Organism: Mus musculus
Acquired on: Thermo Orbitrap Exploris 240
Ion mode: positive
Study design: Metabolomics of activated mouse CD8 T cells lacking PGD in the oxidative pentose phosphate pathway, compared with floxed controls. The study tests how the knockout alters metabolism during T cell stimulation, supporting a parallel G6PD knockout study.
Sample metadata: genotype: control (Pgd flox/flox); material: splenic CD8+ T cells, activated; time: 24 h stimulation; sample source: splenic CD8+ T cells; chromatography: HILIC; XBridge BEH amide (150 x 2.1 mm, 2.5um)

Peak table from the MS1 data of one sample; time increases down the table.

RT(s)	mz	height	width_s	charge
237	218.121	8.1e4	4	-
237	189.138	7.6e4	37	-
237	173.071	7.6e4	16	-
237	332.207	7.5e4	14	-
237	482.405	7.3e4	28	-
237	228.195	5.9e4	38	-
238	354.185	7.2e5	5	-
238	618.250	6.1e5	3	-
238	204.105	5.5e5	5	-
238	171.138	3.5e5	4	-
238	298.186	3.5e5	4	-
238	189.148	2.8e5	4	-
238	254.160	2.7e5	3	-
238	774.544	2.6e5	4	1
238	360.311	2.6e5	3	-
238	338.163	2.4e5	4	-
238	198.149	2.3e5	5	-
238	198.076	2.3e5	4	-
238	307.111	2.2e5	5	-
238	210.058	2.1e5	4	-
238	219.057	2.1e5	3	-
238	669.205	1.8e5	5	-
238	216.159	1.8e5	4	-
238	174.058	1.6e5	3	-
238	214.144	1.6e5	4	-
238	484.190	1.5e5	4	-
238	251.185	1.3e5	5	-
238	332.279	1.2e5	3	-
238	269.211	1.1e5	4	-
238	224.074	1.1e5	4	-
238	722.512	9.6e4	4	-
238	158.060	9.6e4	5	-
238	297.243	9.0e4	3	-
238	184.133	8.9e4	5	-
238	172.097	8.7e4	20	-
238	186.149	7.5e4	9	-
238	128.107	6.4e4	8	-
238	304.176	5.5e4	40	-
239	243.088	7.6e5	4	-
239	856.586	7.1e5	5	1
